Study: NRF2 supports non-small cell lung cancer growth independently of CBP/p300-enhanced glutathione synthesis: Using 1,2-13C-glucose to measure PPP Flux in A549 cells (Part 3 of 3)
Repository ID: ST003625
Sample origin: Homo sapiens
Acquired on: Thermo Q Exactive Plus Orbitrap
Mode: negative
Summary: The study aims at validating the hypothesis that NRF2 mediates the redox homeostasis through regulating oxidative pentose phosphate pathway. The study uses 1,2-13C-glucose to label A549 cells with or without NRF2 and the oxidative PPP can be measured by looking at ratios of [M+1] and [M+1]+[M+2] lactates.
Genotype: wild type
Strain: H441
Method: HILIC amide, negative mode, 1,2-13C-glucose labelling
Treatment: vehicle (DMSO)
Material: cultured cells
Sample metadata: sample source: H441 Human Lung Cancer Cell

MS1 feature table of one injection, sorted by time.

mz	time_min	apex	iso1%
112.954	1.96	5.6e5	-
441.201	1.96	4.0e5	-
125.899	1.97	5.0e5	-
122.975	1.97	1.6e6	-
159.938	1.97	1.4e6	-
137.035	1.98	1.9e6	-
135.970	1.98	9.3e5	-
470.248	1.98	4.2e5	27
624.354	1.98	4.0e5	35
195.078	1.98	1.4e6	11
134.046	1.98	1.2e6	-
165.019	1.98	1.0e6	8
119.016	1.98	6.7e5	-
112.954	1.98	5.9e5	-
121.028	1.98	4.7e5	-
523.245	1.98	3.5e5	-
160.911	1.99	1.2e6	-
193.071	1.99	3.7e5	-
166.017	1.99	1.8e6	-
255.100	1.99	5.0e5	14
125.899	1.99	4.5e5	-
87.008	2.00	4.3e6	-
137.035	2.00	3.9e6	7
89.014	2.00	3.4e6	9
122.975	2.00	1.6e6	-
93.045	2.01	7.8e5	-
105.016	2.01	6.5e5	-
222.161	2.01	3.5e5	21
168.024	2.01	6.3e5	-
141.016	2.02	4.7e6	-
65.013	2.03	3.7e6	4
158.911	2.03	1.3e6	-
91.029	2.03	3.4e5	-
104.020	2.03	3.1e5	-
114.935	2.04	4.6e6	-
189.076	2.04	4.7e5	-
147.976	2.04	3.2e5	-
117.055	2.05	4.2e5	-
123.901	2.05	3.1e6	-
125.899	2.06	1.2e6	-
231.055	2.06	5.4e5	-
393.217	2.06	4.2e6	19
174.964	2.06	8.5e5	10
122.975	2.07	1.8e6	-
132.867	2.07	1.7e6	-
125.096	2.07	1.6e6	-
258.138	2.07	9.1e5	15
95.951	2.07	7.7e5	-
260.145	2.07	7.7e5	-
123.901	2.08	3.3e6	-
125.899	2.08	1.2e6	-
564.343	2.08	1.2e6	27
204.942	2.08	5.2e5	-
187.109	2.08	4.0e5	-
249.099	2.08	3.5e5	-
262.142	2.08	3.2e5	-
152.939	2.08	1.6e6	-
89.014	2.08	1.4e6	-
268.801	2.08	3.8e5	-
122.975	2.09	1.5e6	-
152.883	2.09	4.0e5	-
142.123	2.09	7.0e5	-
154.936	2.09	5.9e5	-
128.009	2.09	5.7e5	-
268.117	2.09	4.4e5	-
125.096	2.10	4.7e6	9
348.870	2.10	2.3e6	-
153.868	2.10	6.0e5	-
168.102	2.10	4.5e5	-
155.865	2.10	4.3e5	-
244.072	2.10	4.2e5	-
259.059	2.10	3.2e5	-
166.017	2.10	3.1e6	-
178.050	2.10	1.9e6	7
169.833	2.10	1.6e6	-
167.836	2.10	1.3e6	-
187.110	2.10	1.1e6	-
373.235	2.10	4.1e5	-
108.901	2.11	7.5e5	-
294.032	2.11	6.7e5	-
134.896	2.11	5.7e5	-
350.867	2.11	5.4e5	-
248.846	2.11	3.3e5	-
339.229	2.11	5.0e5	-
286.039	2.11	4.9e5	-
171.831	2.12	7.7e5	-
125.899	2.12	1.5e6	-
224.068	2.12	4.8e5	-
123.901	2.12	3.6e6	-
258.055	2.12	2.0e6	-
96.921	2.12	1.4e6	-
132.899	2.12	1.0e6	-
346.872	2.13	3.1e6	-
73.028	2.13	9.1e5	-
127.896	2.13	6.5e5	-
115.014	2.13	5.9e5	-
201.026	2.13	4.9e5	-
135.894	2.14	2.1e6	-
258.135	2.14	6.3e5	-
137.891	2.14	6.7e5	-
158.020	2.15	6.6e5	-
166.017	2.15	3.5e6	-
134.046	2.15	2.2e6	8
96.921	2.15	1.4e6	-
215.128	2.17	3.6e5	-
166.017	2.18	3.3e6	-
384.251	2.18	3.0e6	21
158.938	2.18	1.6e6	-
420.227	2.18	4.2e5	22
145.024	2.18	3.8e5	-
116.927	2.19	2.1e6	-
135.894	2.19	2.0e6	8
122.975	2.19	1.4e6	-
216.124	2.19	4.3e5	-
213.017	2.19	3.9e5	-
61.987	2.19	1.5e6	-
248.849	2.19	3.2e5	-
273.128	2.20	1.8e6	14
413.241	2.23	3.3e5	-
166.017	2.25	3.3e6	-
116.927	2.25	1.8e6	-
116.927	2.27	1.6e6	-
178.839	2.27	3.8e5	-
90.018	2.28	3.4e6	-
163.039	2.28	3.9e5	-
379.201	2.28	2.4e6	18
65.013	2.28	1.5e6	-
207.029	2.28	1.3e6	10
325.213	2.28	8.9e5	15
96.921	2.29	1.4e6	-
135.030	2.29	5.4e5	-
247.032	2.29	6.1e5	-
514.350	2.30	9.7e5	25
243.062	2.30	9.5e5	-
250.072	2.30	8.2e5	-
178.843	2.30	6.9e5	-
123.901	2.30	2.5e6	-
245.034	2.30	1.7e6	-
134.046	2.30	1.2e6	-
176.843	2.30	8.6e5	-
243.028	2.30	4.3e5	-
371.105	2.30	4.2e5	16
248.849	2.30	3.5e5	-
122.975	2.31	1.4e6	-
96.975	2.31	8.3e5	-
79.956	2.31	5.7e5	-
238.913	2.31	5.4e5	-
174.964	2.31	1.0e6	14
224.068	2.31	3.3e5	-
123.901	2.32	2.2e6	-
61.987	2.32	1.6e6	-
305.010	2.32	4.4e5	-
711.492	2.32	4.9e5	-
148.027	2.32	9.2e5	-
259.095	2.32	5.5e5	-
134.864	2.33	3.8e6	-
90.018	2.33	2.6e6	-
112.050	2.33	1.7e6	-
96.968	2.33	9.7e5	-
82.953	2.33	9.0e5	-
135.970	2.33	8.8e5	-
187.060	2.33	4.9e5	-
180.840	2.33	4.5e5	-
176.961	2.33	4.4e5	-
192.061	2.33	3.9e5	-
150.024	2.33	3.7e5	-
155.001	2.33	4.2e5	-
164.983	2.33	3.5e5	-
136.862	2.34	1.5e6	-
124.990	2.34	6.9e5	-
356.916	2.34	4.6e5	-
303.013	2.34	1.1e6	-
190.054	2.35	2.0e6	-
96.921	2.35	1.5e6	-
302.066	2.35	7.5e5	-
324.086	2.35	5.6e5	-
275.036	2.35	4.3e5	-
266.998	2.35	4.1e5	-
84.950	2.35	3.7e5	-
276.978	2.35	1.5e6	-
278.975	2.35	6.0e5	-
222.990	2.35	4.5e5	-
277.942	2.35	3.8e5	-
183.015	2.35	3.1e5	-
355.838	2.36	5.7e5	-
249.970	2.36	5.5e5	-
277.978	2.36	3.1e5	-
158.020	2.36	2.9e6	-
115.014	2.36	1.4e6	-
254.023	2.36	9.5e5	-
241.965	2.36	3.8e5	-
236.928	2.36	3.3e5	-
210.931	2.36	6.5e5	-
155.001	2.37	5.1e5	-
286.912	2.37	4.2e5	-
250.982	2.37	3.4e5	-
208.934	2.37	1.6e6	-
278.938	2.37	7.9e5	-
275.982	2.37	4.3e5	-
186.025	2.38	4.5e5	-
254.939	2.39	1.1e6	-
242.961	2.39	6.2e5	-
380.906	2.39	3.4e5	-
61.017	2.40	3.0e6	-
281.055	2.40	7.3e5	-
398.105	2.40	3.2e5	-
134.896	2.41	4.1e5	-
96.921	2.41	1.3e6	-
125.899	2.42	6.3e5	-
253.942	2.43	5.5e5	-
251.945	2.43	7.4e5	-
162.041	2.44	9.3e5	-
134.046	2.44	8.5e5	-
302.928	2.44	5.3e5	26
234.931	2.44	7.5e5	-
137.986	2.45	7.7e5	-
357.835	2.45	5.9e5	-
329.923	2.45	5.5e5	-
252.942	2.45	2.7e6	-
300.968	2.45	3.8e5	21
61.987	2.46	1.2e6	-
199.953	2.47	8.2e5	-
194.040	2.47	6.2e5	-
471.943	2.47	3.9e5	-
208.074	2.48	6.8e5	-
172.097	2.48	4.5e6	8
192.033	2.48	1.2e6	-
311.912	2.48	3.1e5	-
125.899	2.49	6.2e5	-
96.921	2.50	1.4e6	-
173.045	2.50	7.3e5	10
259.921	2.50	3.5e5	-
197.807	2.51	5.4e5	-
332.916	2.53	8.8e5	-
257.925	2.53	5.2e5	-
248.846	2.53	3.8e5	-
314.906	2.53	4.9e5	-
200.951	2.53	4.8e5	-
116.927	2.55	1.0e6	-
258.921	2.55	1.8e6	-
312.909	2.55	1.0e6	-
330.919	2.56	1.9e6	26
60.016	2.56	4.6e6	-
114.030	2.56	2.3e6	-
197.957	2.56	1.7e6	-
249.098	2.56	3.2e5	-
170.083	2.57	3.3e5	-
97.003	2.59	1.9e6	-
61.987	2.59	1.2e6	-
96.921	2.60	1.3e6	-
193.013	2.60	1.5e6	-
134.046	2.60	9.2e5	-
135.970	2.60	6.0e5	-
125.899	2.60	4.9e5	17
195.010	2.60	4.5e5	-
140.009	2.60	3.2e5	-
60.016	2.61	4.8e6	-
61.017	2.61	2.1e6	-
97.003	2.61	2.1e6	-
158.033	2.61	4.2e5	-
114.030	2.62	3.7e6	-
224.028	2.62	1.6e6	-
125.899	2.62	5.0e5	-
147.046	2.63	4.4e5	-
207.013	2.63	1.0e6	-
163.006	2.64	6.0e5	-
195.810	2.64	4.3e5	-
328.998	2.64	3.8e5	-
158.033	2.64	3.3e5	-
259.936	2.64	6.5e5	-
206.017	2.65	3.0e5	-
96.921	2.66	1.4e6	-
251.094	2.66	3.6e5	-
128.034	2.66	7.1e5	9
157.027	2.67	6.4e5	-
125.899	2.68	4.7e5	-
96.921	2.69	1.4e6	-
215.023	2.69	6.6e5	-
125.899	2.70	4.0e5	-
134.046	2.71	1.0e6	-
134.046	2.72	9.4e5	-
61.017	2.73	1.6e6	-
298.070	2.73	4.4e5	21
60.016	2.75	3.7e6	-
125.899	2.75	4.1e5	-
60.016	2.77	3.5e6	-
61.987	2.77	1.2e6	-
134.046	2.77	1.1e6	-
112.998	2.77	3.5e5	-
158.081	2.77	3.4e5	-
329.208	2.77	3.2e5	27
230.139	2.78	3.6e5	-
61.017	2.78	1.3e6	-
249.101	2.79	3.2e5	-
60.016	2.80	3.3e6	-
134.046	2.80	1.2e6	-
128.034	2.80	1.4e6	-
139.983	2.80	1.2e6	-
276.932	2.80	8.1e5	-
201.053	2.80	5.5e5	10
125.899	2.80	3.9e5	-
134.896	2.80	3.0e5	-
61.987	2.81	1.1e6	-
257.939	2.82	1.9e6	-
134.046	2.82	1.1e6	-
125.899	2.83	3.3e5	-
60.016	2.84	3.6e6	-
139.984	2.85	1.8e6	-
60.016	2.86	3.2e6	-
70.945	2.87	9.2e5	-
399.262	2.89	7.3e5	21
180.033	2.89	5.5e5	-
232.925	2.89	5.2e5	-
134.046	2.90	1.1e6	-
229.048	2.90	3.2e5	18
96.921	2.92	2.1e6	-
96.968	2.93	2.6e6	-
61.017	2.93	1.3e6	-
261.055	2.93	1.7e6	14
110.898	2.94	6.2e5	-
294.032	2.94	3.8e5	-
258.055	2.94	2.7e6	-
60.016	2.94	3.0e6	-
61.017	2.94	1.3e6	-
70.945	2.95	9.5e5	-
219.087	2.95	4.4e5	13
259.059	2.96	3.7e5	-
187.061	2.96	1.1e6	8
61.987	2.96	1.0e6	-
132.945	2.96	7.3e5	-
174.946	2.96	5.0e5	-
130.041	2.96	3.5e5	-
130.956	2.98	3.4e5	-
60.016	2.99	2.5e6	-
91.030	3.01	3.0e5	-
61.017	3.02	1.1e6	-
267.074	3.03	6.6e5	-
182.040	3.03	3.6e5	-
180.033	3.04	5.2e5	13
130.041	3.04	3.9e5	-
60.016	3.05	1.9e6	-
181.050	3.05	9.1e5	-
70.945	3.06	1.1e6	-
60.016	3.09	2.0e6	-
70.945	3.09	1.1e6	-
183.015	3.09	4.7e5	-
115.039	3.09	3.3e5	-
159.029	3.09	3.5e5	-
130.041	3.10	5.9e5	-
172.957	3.10	5.7e5	-
91.030	3.10	3.4e5	-
273.128	3.10	2.8e6	15
526.350	3.11	1.9e6	31
134.046	3.11	1.3e6	-
129.038	3.13	4.8e5	-
60.016	3.14	1.6e6	-
70.945	3.15	1.2e6	-
158.081	3.17	3.9e5	-
196.028	3.17	3.8e5	-
168.024	3.17	1.4e6	-
174.045	3.18	2.2e6	5
166.017	3.18	3.6e6	-
61.987	3.18	9.5e5	-
99.925	3.19	9.3e5	-
124.990	3.19	8.0e5	-
91.030	3.20	4.3e5	-
78.958	3.21	1.2e6	-
91.030	3.22	4.4e5	-
174.946	3.22	6.9e5	-
70.945	3.24	1.4e6	-
72.942	3.25	1.2e6	-
216.124	3.26	1.5e6	10
91.030	3.26	4.8e5	-
145.061	3.27	8.2e5	-
92.956	3.27	3.0e5	-
187.097	3.28	1.1e6	11
144.049	3.28	3.6e5	-
96.921	3.29	4.3e6	-
259.112	3.30	8.7e5	11
70.945	3.30	1.7e6	-
72.942	3.31	1.3e6	-
89.023	3.31	2.2e6	-
117.018	3.31	1.9e6	-
526.166	3.31	1.9e6	30
116.034	3.31	9.8e5	-
146.045	3.31	6.1e5	-
128.891	3.31	4.5e5	-
265.030	3.33	5.0e6	8
263.023	3.33	4.7e6	9
148.990	3.33	3.9e6	5
145.013	3.33	3.3e6	-
267.036	3.33	1.6e6	-
145.061	3.33	1.1e6	-
131.034	3.33	7.3e5	-
79.956	3.33	4.3e5	-
125.000	3.33	3.0e6	-
148.006	3.33	2.8e6	-
115.020	3.33	2.8e6	-
127.007	3.33	2.2e6	-
150.997	3.33	2.1e6	-
